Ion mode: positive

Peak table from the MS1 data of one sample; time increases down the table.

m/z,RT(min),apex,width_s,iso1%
632.614,15.19,1.4e1,4,-
137.972,15.19,1.4e1,4,-
124.975,15.19,1.2e1,5,-
443.343,15.19,4.1e0,4,-
142.994,15.20,3.9e1,16,-
590.576,15.20,2.5e1,7,-
286.909,15.20,1.9e1,4,-
102.507,15.20,1.5e1,8,-
484.495,15.20,1.0e1,4,-
146.984,15.20,2.6e1,5,-
313.911,15.20,2.4e1,8,-
494.823,15.20,2.1e1,10,-
663.652,15.20,1.4e1,5,-
511.511,15.20,1.2e1,3,-
165.999,15.21,3.6e1,7,-
507.274,15.21,2.7e1,7,-
616.602,15.21,1.5e1,3,-
676.670,15.21,1.5e1,6,-
702.673,15.21,1.4e1,5,-
125.977,15.21,1.2e1,4,-
536.523,15.22,2.8e1,9,-
313.278,15.22,2.8e1,6,-
610.631,15.22,1.5e1,5,-
659.636,15.22,1.2e1,3,-
154.974,15.22,1.2e1,3,-
510.516,15.23,2.4e1,7,-
532.489,15.23,1.4e1,5,-
664.690,15.23,1.4e1,5,-
716.211,15.23,8.1e0,8,-
101.012,15.24,3.5e1,32,-
170.099,15.24,8.1e0,6,-
568.589,15.25,2.3e1,3,-
582.599,15.25,2.1e1,7,-
590.565,15.25,2.1e1,5,48
482.468,15.25,2.0e1,5,-
636.643,15.25,1.9e1,6,-
494.478,15.25,1.8e1,4,-
648.656,15.25,1.8e1,5,-
586.534,15.25,1.1e1,3,-
555.564,15.25,1.0e1,4,-
114.018,15.25,3.1e1,19,-
117.963,15.25,2.1e1,22,-
646.650,15.25,2.0e1,5,-
137.966,15.25,1.6e1,5,-
142.991,15.26,3.5e1,5,-
295.909,15.26,7.1e0,4,-
274.906,15.26,7.1e0,3,-
548.527,15.27,2.5e1,10,-
574.549,15.27,1.9e1,6,-
112.111,15.27,1.4e1,3,-
188.977,15.27,6.1e0,3,-
146.990,15.28,3.0e1,6,-
508.495,15.28,2.3e1,4,-
371.109,15.28,2.0e1,3,-
621.613,15.28,1.5e1,5,-
156.991,15.28,1.5e1,19,-
600.540,15.28,1.1e1,4,-
518.466,15.28,9.1e0,3,-
149.034,15.28,9.1e0,4,-
568.193,15.29,1.3e1,3,-
498.518,15.29,1.2e1,3,-
453.796,15.30,2.8e1,9,-
649.655,15.30,1.3e1,4,-
635.655,15.30,1.0e1,3,-
138.982,15.31,3.7e1,9,-
338.349,15.31,3.1e1,5,-
551.543,15.31,2.1e1,4,-
523.509,15.31,1.5e1,15,-
167.996,15.31,1.5e1,5,-
644.635,15.31,1.4e1,10,-
507.483,15.31,1.1e1,5,-
125.974,15.31,7.1e0,5,-
117.967,15.31,1.8e1,4,-
167.990,15.31,1.7e1,5,-
603.572,15.31,1.3e1,5,-
470.482,15.31,1.0e1,4,-
170.095,15.31,7.1e0,4,-
559.142,15.32,2.1e1,6,-
154.970,15.32,1.0e1,3,-
101.967,15.32,1.0e1,7,-
110.961,15.32,7.1e0,4,-
664.675,15.33,1.8e1,9,-
482.480,15.33,1.7e1,6,-
102.512,15.33,1.2e1,3,-
538.539,15.34,3.2e1,14,-
101.010,15.34,3.0e1,7,-
142.992,15.34,2.8e1,3,-
102.132,15.34,1.6e1,3,-
506.479,15.34,1.3e1,5,-
137.968,15.34,1.3e1,2,-
698.664,15.34,9.1e0,3,-
215.131,15.34,7.1e0,5,-
244.888,15.36,2.3e1,6,-
100.960,15.36,1.7e1,8,-
631.604,15.36,1.5e1,10,-
674.677,15.36,1.5e1,5,-
533.488,15.36,1.2e1,6,-
562.541,15.36,3.6e1,9,-
522.523,15.36,2.9e1,6,-
646.624,15.36,2.4e1,4,-
520.492,15.36,1.9e1,5,-
537.521,15.36,1.7e1,10,-
498.497,15.36,1.5e1,4,-
451.800,15.36,1.2e1,5,-
109.521,15.36,7.1e0,9,-
507.283,15.37,2.4e1,6,-
114.016,15.37,1.8e1,6,-
658.631,15.37,1.5e1,3,-
688.673,15.37,1.1e1,5,-
240.892,15.37,7.2e0,8,-
490.440,15.37,5.7e0,4,-
606.604,15.38,3.6e1,2,-
560.526,15.38,1.9e1,8,-
567.584,15.38,1.4e1,6,-
338.348,15.39,3.0e1,9,-
468.460,15.39,1.4e1,6,-
354.927,15.39,8.1e0,5,-
215.891,15.39,6.1e0,3,-
548.515,15.40,2.7e1,4,-
639.641,15.40,1.4e1,3,-
136.028,15.40,9.1e0,5,-
580.575,15.41,2.8e1,4,-
662.665,15.41,2.1e1,7,-
648.641,15.41,2.1e1,9,-
588.554,15.41,1.8e1,7,-
652.665,15.41,1.7e1,5,-
339.354,15.41,1.2e1,8,-
510.507,15.42,3.4e1,6,-
165.995,15.42,2.9e1,5,-
604.596,15.42,2.6e1,5,-
617.586,15.42,1.6e1,5,-
581.592,15.42,1.4e1,6,-
157.090,15.42,1.0e1,5,-
518.468,15.42,9.1e0,4,-
236.173,15.42,8.1e0,5,-
594.599,15.42,2.4e1,7,-
569.584,15.42,1.0e1,5,-
696.663,15.42,1.0e1,4,-
315.819,15.42,6.1e0,4,-
578.574,15.43,3.1e1,10,-
492.461,15.43,1.6e1,11,-
590.565,15.44,3.0e1,4,-
526.538,15.44,2.8e1,5,-
496.494,15.44,2.1e1,10,-
644.612,15.44,1.7e1,6,-
167.998,15.44,9.1e0,3,-
624.648,15.45,3.0e1,4,-
146.985,15.45,2.9e1,5,-
574.545,15.45,2.5e1,6,-
480.460,15.45,1.6e1,5,-
128.956,15.45,7.0e0,2,-
157.084,15.45,6.1e0,6,-
622.643,15.46,2.7e1,7,-
508.497,15.46,1.9e1,5,-
595.610,15.46,1.8e1,7,-
672.667,15.46,1.2e1,4,-
111.964,15.46,8.1e0,4,-
512.525,15.47,2.4e1,12,-
565.566,15.47,2.3e1,5,-
540.561,15.47,2.3e1,4,-
674.669,15.47,1.5e1,6,-
156.997,15.47,1.5e1,4,-
570.607,15.47,1.3e1,2,-
521.502,15.47,1.2e1,7,-
111.286,15.47,6.1e0,5,-
564.558,15.47,3.5e1,12,-
670.629,15.47,2.0e1,5,-
654.628,15.47,1.5e1,6,-
182.194,15.47,1.4e1,7,-
154.973,15.47,9.1e0,5,-
138.981,15.48,2.4e1,6,-
101.968,15.48,9.1e0,5,-
681.726,15.48,8.1e0,4,-
100.960,15.49,1.6e1,12,-
597.613,15.49,1.4e1,3,-
634.639,15.50,2.8e1,3,-
632.619,15.50,2.6e1,8,-
546.519,15.50,2.2e1,3,-
498.504,15.50,1.7e1,5,-
542.569,15.50,1.6e1,4,-
482.488,15.50,1.2e1,4,-
682.632,15.50,9.1e0,5,-
550.541,15.51,3.1e1,3,-
568.586,15.51,2.6e1,4,-
538.549,15.52,3.6e1,5,-
715.196,15.52,1.6e1,8,-
595.593,15.52,1.5e1,3,-
608.625,15.53,3.8e1,7,-
576.557,15.53,3.2e1,8,-
622.646,15.53,2.4e1,3,-
526.553,15.53,2.2e1,5,-
102.131,15.53,2.1e1,8,-
511.509,15.53,1.4e1,4,-
584.587,15.53,1.2e1,5,-
547.516,15.53,1.1e1,3,-
593.592,15.53,2.8e1,10,-
554.578,15.53,2.6e1,7,-
660.633,15.53,2.1e1,6,-
579.572,15.53,1.6e1,5,-
101.010,15.54,2.6e1,11,-
541.550,15.54,1.7e1,3,-
114.018,15.54,1.7e1,4,-
117.964,15.54,1.6e1,8,-
631.582,15.54,1.5e1,4,-
179.001,15.54,1.1e1,6,-
302.901,15.55,1.2e1,3,-
615.535,15.55,7.1e0,3,-
646.629,15.56,2.3e1,10,-
617.577,15.56,1.4e1,6,-
690.686,15.56,1.4e1,6,-
521.495,15.56,9.1e0,4,-
471.344,15.56,6.1e0,4,-
339.346,15.57,3.7e1,4,-
170.096,15.57,1.2e1,6,-
590.578,15.58,3.2e1,12,-
507.483,15.58,1.8e1,6,-
112.092,15.58,1.2e1,3,-
156.991,15.58,1.1e1,4,-
186.980,15.58,3.6e1,14,-
560.522,15.58,2.2e1,8,-
623.626,15.58,2.1e1,5,-
589.566,15.58,1.7e1,5,-
620.625,15.59,3.0e1,6,-
256.923,15.59,1.9e1,5,-
656.628,15.59,1.4e1,3,-
112.125,15.59,9.1e0,3,-
691.600,15.59,7.1e0,4,-
694.753,15.59,6.5e0,4,-
630.594,15.60,2.0e1,2,-
678.703,15.60,1.6e1,4,-
700.666,15.60,1.5e1,4,-
689.662,15.60,1.3e1,7,-
101.966,15.60,1.2e1,5,-
115.967,15.61,3.2e1,15,-
660.652,15.61,2.3e1,4,-
508.503,15.61,2.1e1,7,-
688.699,15.61,1.7e1,7,-
522.513,15.62,2.9e1,7,-
616.588,15.62,2.6e1,5,-
605.574,15.62,2.5e1,6,-
453.787,15.62,1.8e1,4,-
672.638,15.62,1.4e1,4,-
541.562,15.62,1.2e1,5,-
185.994,15.62,8.1e0,3,-
536.520,15.63,2.9e1,3,-
101.012,15.63,2.7e1,5,-
532.494,15.63,1.8e1,6,-
657.615,15.63,1.4e1,5,-
167.990,15.63,1.1e1,9,-
588.561,15.64,2.8e1,16,-
286.904,15.64,1.5e1,6,-
514.540,15.64,1.3e1,9,-
285.923,15.64,9.6e0,6,-
596.608,15.64,2.9e1,7,-
630.600,15.64,2.6e1,3,-
182.196,15.64,1.7e1,6,-
482.468,15.64,1.5e1,4,-
313.916,15.64,9.1e0,7,-
662.653,15.65,2.8e1,5,-
165.992,15.65,2.3e1,4,-
528.544,15.65,1.4e1,5,-
171.158,15.65,7.1e0,4,-
682.712,15.65,5.0e0,3,-
542.580,15.66,1.6e1,4,-
574.545,15.67,3.1e1,8,-
548.522,15.67,2.8e1,5,-
664.675,15.67,2.2e1,7,-
794.716,15.67,9.1e0,5,-
149.936,15.67,7.1e0,5,-
124.966,15.67,5.3e0,5,-
576.555,15.68,3.6e1,6,-
524.521,15.68,3.5e1,4,-
601.558,15.68,1.2e1,6,-
602.571,15.69,2.6e1,10,-
581.587,15.69,2.5e1,9,-
513.517,15.69,8.1e0,10,-
536.529,15.69,3.7e1,3,-
604.590,15.69,3.1e1,6,-
666.699,15.69,2.0e1,3,-
621.606,15.69,1.7e1,5,-
153.127,15.69,7.1e0,3,-
178.993,15.69,5.1e0,7,-
582.604,15.70,3.1e1,11,-
165.997,15.70,2.5e1,8,-
636.648,15.70,2.3e1,4,-
690.679,15.70,1.9e1,3,-
510.524,15.70,1.8e1,4,-
114.018,15.70,1.6e1,6,-
496.498,15.70,1.4e1,5,-
245.887,15.71,3.4e1,9,-
525.518,15.71,1.6e1,6,-
674.660,15.72,2.7e1,4,-
638.668,15.72,2.6e1,5,-
623.647,15.72,2.0e1,5,-
676.674,15.72,2.0e1,4,-
561.524,15.72,1.5e1,5,-
584.616,15.72,1.3e1,4,-
547.499,15.72,1.2e1,4,-
671.625,15.72,9.9e0,5,-
228.199,15.72,8.1e0,5,-
551.546,15.73,2.7e1,18,-
660.666,15.74,1.9e1,4,-
669.617,15.74,1.4e1,4,-
113.965,15.74,5.1e0,3,-
567.565,15.75,2.6e1,3,-
136.024,15.75,1.3e1,4,-
523.505,15.75,2.2e1,7,-
634.631,15.76,3.4e1,5,-
622.646,15.76,3.3e1,8,-
607.603,15.76,2.5e1,14,-
661.666,15.76,2.1e1,6,-
101.009,15.76,1.8e1,6,-
158.968,15.76,1.1e1,5,-
544.481,15.76,1.1e1,5,-
562.547,15.77,3.3e1,6,-
618.597,15.77,3.0e1,5,-
522.513,15.77,2.5e1,4,-
142.991,15.77,1.8e1,8,-
732.737,15.77,1.3e1,4,-
564.545,15.78,3.5e1,3,-
223.997,15.78,3.2e1,18,-
574.536,15.78,2.7e1,7,-
145.961,15.78,2.5e1,11,-
534.514,15.78,2.0e1,10,-
549.540,15.78,1.9e1,3,-
354.204,15.78,1.9e1,4,37
498.510,15.78,1.6e1,4,-
608.619,15.79,3.0e1,5,-
619.602,15.79,2.5e1,6,-
927.251,15.79,2.1e1,6,-
562.536,15.80,3.6e1,6,-
550.548,15.80,3.6e1,5,-
605.590,15.80,2.7e1,6,-
635.635,15.80,2.3e1,4,-
658.627,15.80,2.0e1,6,-
182.192,15.80,1.8e1,5,-
691.692,15.80,1.1e1,5,-
730.773,15.80,5.1e0,7,-
244.880,15.80,9.7e0,4,-
554.570,15.81,3.8e1,8,-
548.524,15.81,3.7e1,7,-
602.575,15.81,3.0e1,8,-
579.582,15.81,2.8e1,5,-
700.678,15.81,2.3e1,7,-
484.495,15.81,1.9e1,2,-
630.598,15.82,2.4e1,7,-
512.529,15.82,2.3e1,7,-
680.683,15.82,1.7e1,3,-
657.629,15.82,1.2e1,3,-
102.510,15.82,7.1e0,4,-
620.617,15.83,3.2e1,11,-
642.609,15.83,2.6e1,4,-
597.621,15.83,2.0e1,10,-
273.168,15.83,1.9e1,5,-
493.454,15.83,7.2e0,3,-
385.341,15.83,6.1e0,4,-
541.545,15.84,1.4e1,5,-
110.021,15.84,1.4e1,11,-
136.025,15.84,1.2e1,3,-
630.611,15.85,3.2e1,12,-
339.353,15.85,2.4e1,7,-
646.646,15.85,2.4e1,4,-
577.546,15.85,2.2e1,6,-
927.270,15.85,1.8e1,4,-
466.421,15.85,1.1e1,5,-
562.546,15.86,3.0e1,8,-
650.669,15.86,2.7e1,4,-
565.556,15.86,2.7e1,6,-
115.966,15.86,2.3e1,6,-
482.465,15.86,1.4e1,6,-
137.970,15.86,1.1e1,5,-
634.638,15.86,3.5e1,5,-
284.919,15.86,2.3e1,5,-
507.472,15.86,1.0e1,4,-
157.086,15.86,1.0e1,5,-
728.716,15.86,9.1e0,6,-
731.702,15.86,7.1e0,4,-
632.611,15.87,3.6e1,12,-
539.536,15.87,2.2e1,6,-
537.529,15.87,2.0e1,4,-
588.557,15.88,2.9e1,10,-
105.957,15.88,1.1e1,4,-
217.109,15.88,1.0e1,4,-
531.421,15.89,1.1e1,3,-
658.515,15.89,9.1e0,5,-
186.986,15.90,2.9e1,10,-
526.534,15.90,2.3e1,5,-
677.674,15.90,1.7e1,7,-
182.197,15.90,1.7e1,7,-
102.088,15.90,1.2e1,5,-
171.151,15.90,1.2e1,9,-
185.994,15.90,7.1e0,5,-
406.334,15.91,3.2e1,9,-
616.582,15.91,2.2e1,3,-
170.099,15.91,1.2e1,6,-
825.699,15.91,6.5e0,6,-
507.258,15.91,5.1e0,3,-
568.580,15.92,3.8e1,12,-
642.590,15.92,2.1e1,4,-
665.696,15.92,1.7e1,4,-
